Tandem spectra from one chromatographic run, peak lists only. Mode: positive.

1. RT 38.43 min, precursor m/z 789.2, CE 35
strong (>30%): 303.2 287.1 288.0
medium (5-30%): 627.1 289.2 771.1 447.2 465.2
weak (<5%): 399.0

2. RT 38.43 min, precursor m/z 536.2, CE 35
strong (>30%): 518.2 263.1 339.0
medium (5-30%): 492.7 176.9 500.4 356.2 194.6 251.4 360.8 211.8 471.2 448.2 288.0

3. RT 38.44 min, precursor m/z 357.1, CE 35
strong (>30%): 340.1 178.0
medium (5-30%): 177.0 348.8 290.3
weak (<5%): 165.0

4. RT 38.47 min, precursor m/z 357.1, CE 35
strong (>30%): 339.0 176.9
medium (5-30%): 195.0
weak (<5%): 162.9

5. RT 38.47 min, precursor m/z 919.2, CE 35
strong (>30%): 287.0

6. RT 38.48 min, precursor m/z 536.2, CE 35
strong (>30%): 263.2 518.2 339.1
medium (5-30%): 356.0 453.2 331.9 518.9 506.3 449.1 374.3 269.2 455.5 177.2 288.9

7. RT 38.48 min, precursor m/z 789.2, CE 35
strong (>30%): 303.1 287.1 288.1 465.2
medium (5-30%): 289.1 472.7 771.2 450.3 591.2 559.8 753.3 257.1 627.0
weak (<5%): 467.4

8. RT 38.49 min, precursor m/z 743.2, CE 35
strong (>30%): 449.1
medium (5-30%): 287.0

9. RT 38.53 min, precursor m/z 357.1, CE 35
strong (>30%): 177.0 338.9
medium (5-30%): 194.9

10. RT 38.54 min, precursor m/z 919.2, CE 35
strong (>30%): 287.0

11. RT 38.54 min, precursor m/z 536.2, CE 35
strong (>30%): 518.2 339.2 263.3 374.4 492.7 356.5 458.8
medium (5-30%): 191.1 519.3 323.8 212.1 313.1 526.8 355.2

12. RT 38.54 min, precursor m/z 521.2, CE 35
strong (>30%): 503.1 267.0 419.8 359.5 349.1
medium (5-30%): 389.3 341.1 446.1 415.2 161.1 315.3 441.4 335.4 480.8

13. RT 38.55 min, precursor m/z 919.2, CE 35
strong (>30%): 287.0
medium (5-30%): 288.1

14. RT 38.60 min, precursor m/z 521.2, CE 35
strong (>30%): 492.3 503.3 464.9 300.0 370.8 315.1
medium (5-30%): 271.3 480.2 477.0 200.7 392.1 457.2 335.1 340.8

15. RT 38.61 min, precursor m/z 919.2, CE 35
strong (>30%): 287.0
medium (5-30%): 288.0

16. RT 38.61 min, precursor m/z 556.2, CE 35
strong (>30%): 520.9
medium (5-30%): 341.0 520.2 358.7 323.1 347.2 311.1
weak (<5%): 474.8 533.4

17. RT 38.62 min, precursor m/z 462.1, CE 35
strong (>30%): 176.9
medium (5-30%): 339.1 195.0 145.0 321.1

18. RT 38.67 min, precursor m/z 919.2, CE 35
strong (>30%): 287.0
medium (5-30%): 288.1

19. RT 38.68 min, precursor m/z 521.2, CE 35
strong (>30%): 503.3 359.3 466.8 341.2 293.2 255.1 178.9 457.2
medium (5-30%): 423.6 377.0 512.3 470.4 493.1 312.9

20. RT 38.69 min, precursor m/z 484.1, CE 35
strong (>30%): 337.0 355.0 308.1 179.0
medium (5-30%): 466.0 409.2 234.1 161.9 291.1 177.0 391.1 233.1 244.2 448.1

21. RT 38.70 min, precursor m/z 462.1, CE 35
strong (>30%): 176.9
medium (5-30%): 339.1 195.0 144.9
weak (<5%): 321.2

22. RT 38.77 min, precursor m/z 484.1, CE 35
strong (>30%): 337.1 466.1 355.1 308.0
medium (5-30%): 178.9 409.2 161.9 391.1 234.1 243.9 177.0 233.0 291.2 216.0

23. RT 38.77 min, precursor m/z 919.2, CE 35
strong (>30%): 287.0 288.0
medium (5-30%): 289.0

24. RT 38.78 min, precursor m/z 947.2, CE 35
strong (>30%): 287.1

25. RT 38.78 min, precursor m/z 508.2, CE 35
strong (>30%): 490.2
medium (5-30%): 332.2 177.0 169.9 314.2
weak (<5%): 328.1 152.0 339.1 472.1 321.2

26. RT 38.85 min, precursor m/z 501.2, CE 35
strong (>30%): 177.0 338.9 465.2 483.3
medium (5-30%): 382.3 444.4 380.2 257.3 414.1 491.7 243.3 385.6 414.7 484.4

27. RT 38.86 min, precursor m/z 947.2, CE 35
strong (>30%): 287.1

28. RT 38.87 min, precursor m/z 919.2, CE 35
strong (>30%): 287.0 288.0
medium (5-30%): 289.2

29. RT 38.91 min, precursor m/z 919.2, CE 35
strong (>30%): 287.0

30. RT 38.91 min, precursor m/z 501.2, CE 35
strong (>30%): 177.0 339.0 483.4
medium (5-30%): 465.3 357.9 492.6 414.2 482.4 438.2 202.1 320.4 425.6 303.0 285.0

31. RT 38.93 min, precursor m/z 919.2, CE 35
strong (>30%): 287.0 288.0
medium (5-30%): 289.1

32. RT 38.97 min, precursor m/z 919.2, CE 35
strong (>30%): 287.0

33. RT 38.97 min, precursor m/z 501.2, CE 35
strong (>30%): 176.9 339.1 483.3 482.3
medium (5-30%): 465.2 371.3 484.4 464.5 455.3 320.8 492.7 369.5 303.0 473.4

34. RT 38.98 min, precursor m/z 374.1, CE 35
strong (>30%): 356.1 195.0 357.0 326.3
medium (5-30%): 344.0 306.2 271.2 177.1 290.2 300.9 328.2 130.2 241.5 364.5

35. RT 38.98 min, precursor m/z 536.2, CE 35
strong (>30%): 380.2 500.6 374.2
medium (5-30%): 338.9 518.2 428.5 259.1 451.1 287.0 460.4 371.0 399.1 421.0 463.2

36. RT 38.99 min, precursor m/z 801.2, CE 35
strong (>30%): 301.1
medium (5-30%): 286.1

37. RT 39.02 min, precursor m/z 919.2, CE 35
strong (>30%): 287.0

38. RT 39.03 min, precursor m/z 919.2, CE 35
strong (>30%): 287.0
medium (5-30%): 288.0

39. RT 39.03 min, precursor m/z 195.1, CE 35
strong (>30%): 176.9

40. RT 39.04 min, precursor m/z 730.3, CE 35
strong (>30%): 706.9 711.7 653.8 712.5 548.0 502.0 376.1 582.4 494.2 551.7 583.3 568.4
medium (5-30%): 656.4 348.1

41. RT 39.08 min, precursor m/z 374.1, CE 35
strong (>30%): 195.1 356.1
medium (5-30%): 356.8 177.0 344.0
weak (<5%): 339.2

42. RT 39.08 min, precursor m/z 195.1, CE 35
strong (>30%): 177.0

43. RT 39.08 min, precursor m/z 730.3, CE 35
strong (>30%): 552.1 686.5 612.1 712.1 702.8 684.3 374.4 383.3 689.5 713.4 711.3
medium (5-30%): 522.1 540.4 574.0

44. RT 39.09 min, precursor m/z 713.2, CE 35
strong (>30%): 418.2
medium (5-30%): 419.3 694.3 541.4 608.4 607.6 697.8 695.6 593.3 597.3 476.2 551.2 396.1 676.4

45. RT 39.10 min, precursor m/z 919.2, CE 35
strong (>30%): 287.0
medium (5-30%): 288.0

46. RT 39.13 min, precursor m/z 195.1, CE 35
strong (>30%): 176.9

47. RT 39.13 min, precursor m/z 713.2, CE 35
strong (>30%): 418.3 419.2
medium (5-30%): 597.3 670.3 396.3 695.4 426.2 580.1 598.4 673.5 366.5 638.5 621.5 607.4

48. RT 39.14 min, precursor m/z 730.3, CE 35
strong (>30%): 657.2 582.4 675.1 686.3 695.1
medium (5-30%): 471.0 306.1 600.6 700.2 520.1 542.5 583.1 663.3 712.1

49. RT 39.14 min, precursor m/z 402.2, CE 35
strong (>30%): 195.0
medium (5-30%): 176.9

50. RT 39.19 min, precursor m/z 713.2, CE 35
strong (>30%): 418.2
medium (5-30%): 419.0 597.2 631.5 432.5 227.9 441.1 439.4
weak (<5%): 684.5 633.0 492.4

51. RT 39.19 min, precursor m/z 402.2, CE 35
strong (>30%): 194.9
medium (5-30%): 177.0
weak (<5%): 356.5

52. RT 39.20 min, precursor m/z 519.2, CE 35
strong (>30%): 271.1
medium (5-30%): 501.1 357.1
weak (<5%): 398.2 296.4

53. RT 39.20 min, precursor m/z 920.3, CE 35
strong (>30%): 287.0
medium (5-30%): 288.1

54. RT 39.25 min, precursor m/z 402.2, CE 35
strong (>30%): 195.0
medium (5-30%): 177.0

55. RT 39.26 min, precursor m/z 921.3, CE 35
strong (>30%): 287.0 288.0
medium (5-30%): 289.2

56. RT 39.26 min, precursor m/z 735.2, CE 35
strong (>30%): 379.1
weak (<5%): 706.9

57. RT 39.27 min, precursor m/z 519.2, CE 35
strong (>30%): 271.1
medium (5-30%): 398.4

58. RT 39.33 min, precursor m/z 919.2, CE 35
strong (>30%): 287.0 288.0
medium (5-30%): 289.1

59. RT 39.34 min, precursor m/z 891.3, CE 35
strong (>30%): 287.0 288.1
medium (5-30%): 289.0 744.8
weak (<5%): 633.2 493.1 696.9

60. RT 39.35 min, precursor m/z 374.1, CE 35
strong (>30%): 366.3 278.1 357.2 162.8 195.9 316.7 358.2 194.9 294.1 186.0
medium (5-30%): 340.1 339.3 329.3 126.8

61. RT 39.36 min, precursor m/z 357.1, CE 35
strong (>30%): 339.1 163.0
medium (5-30%): 177.0 107.0 165.2 350.4 195.0 270.9 342.1 213.2
weak (<5%): 243.0 217.0 205.1 312.2

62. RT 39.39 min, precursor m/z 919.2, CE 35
strong (>30%): 287.0

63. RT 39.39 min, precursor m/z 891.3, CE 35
strong (>30%): 287.1 288.2
medium (5-30%): 289.0 860.3 695.4
weak (<5%): 830.4

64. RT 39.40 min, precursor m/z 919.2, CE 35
strong (>30%): 287.0 288.0
medium (5-30%): 289.1

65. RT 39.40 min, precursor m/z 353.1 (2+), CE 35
strong (>30%): 344.1 335.1 600.2
medium (5-30%): 582.2 453.2 326.1
weak (<5%): 471.2

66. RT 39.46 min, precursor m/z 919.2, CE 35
strong (>30%): 287.0

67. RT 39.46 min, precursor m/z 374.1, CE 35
strong (>30%): 195.0 356.5
medium (5-30%): 177.0 355.7 339.0 211.8 293.2 275.1 332.4 338.3
weak (<5%): 230.3 329.1 323.4

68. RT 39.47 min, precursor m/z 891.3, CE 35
strong (>30%): 287.0 288.0
medium (5-30%): 289.2 597.2
weak (<5%): 518.4

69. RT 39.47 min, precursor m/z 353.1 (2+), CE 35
strong (>30%): 344.2 335.1 600.1
medium (5-30%): 582.1 453.2 471.2
weak (<5%): 274.6 326.1 435.2

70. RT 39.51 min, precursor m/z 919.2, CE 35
strong (>30%): 287.0

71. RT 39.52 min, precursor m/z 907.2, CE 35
strong (>30%): 287.1 871.4 888.9 298.9 775.3 288.1
medium (5-30%): 887.2 757.2 760.1 823.4 721.2 637.0 613.3 844.5

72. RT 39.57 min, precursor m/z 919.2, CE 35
strong (>30%): 287.0
medium (5-30%): 288.0

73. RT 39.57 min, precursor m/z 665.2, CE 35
strong (>30%): 357.1 501.9 349.0 350.0 621.3 646.2
medium (5-30%): 647.1 650.4 399.2 642.6 509.4 263.1 287.2 503.4

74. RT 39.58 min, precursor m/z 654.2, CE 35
strong (>30%): 339.1 460.1
medium (5-30%): 321.2 338.4 195.1
weak (<5%): 532.4 635.5 636.4

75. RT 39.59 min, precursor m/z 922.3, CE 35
strong (>30%): 287.1 288.0 289.0
medium (5-30%): 290.1 789.8

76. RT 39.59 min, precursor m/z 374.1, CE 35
strong (>30%): 195.0
medium (5-30%): 356.2 177.0 339.1 344.1 179.9
weak (<5%): 211.9

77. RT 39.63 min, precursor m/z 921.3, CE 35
strong (>30%): 288.0 287.0 289.0
medium (5-30%): 290.2

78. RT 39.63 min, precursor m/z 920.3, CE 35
strong (>30%): 287.0
medium (5-30%): 288.0

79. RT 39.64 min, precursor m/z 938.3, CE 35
strong (>30%): 877.5 920.4 836.8 744.6 656.2 776.6 893.7
medium (5-30%): 911.0 671.7 602.9 714.1 821.3 287.9 655.2

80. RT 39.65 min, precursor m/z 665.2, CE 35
strong (>30%): 357.1 348.8 646.1 350.0 487.9 518.8
medium (5-30%): 253.7 503.1 647.1 606.0 583.7 632.3 492.4 571.3

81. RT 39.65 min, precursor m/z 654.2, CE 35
strong (>30%): 339.1 460.0
medium (5-30%): 338.5 321.1 194.9
weak (<5%): 609.5 320.4

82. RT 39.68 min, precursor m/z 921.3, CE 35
strong (>30%): 287.1 288.1 289.1
medium (5-30%): 290.2 789.9

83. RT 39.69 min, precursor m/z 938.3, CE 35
strong (>30%): 481.4 282.6 769.4 665.7
medium (5-30%): 623.3 817.8 911.1 303.2

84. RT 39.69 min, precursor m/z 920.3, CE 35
strong (>30%): 287.1
medium (5-30%): 288.1

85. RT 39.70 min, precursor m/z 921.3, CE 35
strong (>30%): 288.0 287.0 467.3
medium (5-30%): 878.6 905.3 290.1 795.2 725.1 289.2 589.5 790.6
weak (<5%): 291.1 910.5 611.5

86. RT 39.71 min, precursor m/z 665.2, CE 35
strong (>30%): 357.1 647.2
medium (5-30%): 646.3 628.4 518.4 488.2 502.6 625.5 422.1 349.5 620.2 482.2 603.5 371.1

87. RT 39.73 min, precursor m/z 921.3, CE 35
strong (>30%): 287.1 288.1
medium (5-30%): 289.0

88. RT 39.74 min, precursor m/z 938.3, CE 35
strong (>30%): 590.3 808.5 856.1 644.2 459.2 905.6 813.5
medium (5-30%): 480.9 452.6 522.0 676.5 482.1 751.6 535.1

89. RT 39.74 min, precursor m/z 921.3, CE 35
strong (>30%): 287.0 288.1 289.2 467.1
medium (5-30%): 867.7 629.4 291.3 582.3 313.1 857.8 673.5 289.9 424.2 567.0

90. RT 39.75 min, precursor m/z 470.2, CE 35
strong (>30%): 308.0
weak (<5%): 452.1

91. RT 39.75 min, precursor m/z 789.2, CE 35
strong (>30%): 771.1 626.9
medium (5-30%): 287.1 735.1 753.3 495.1 451.2 609.1 770.4 591.0 675.3 313.1 632.9 295.2

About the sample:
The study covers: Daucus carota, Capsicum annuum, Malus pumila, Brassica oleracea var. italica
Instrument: LTQ-FT (Thermo Fisher Scientific)
Sample: organism: Daucus carota; tissue: root; isolate: KDRI2022_SE62_KP004
Dataset: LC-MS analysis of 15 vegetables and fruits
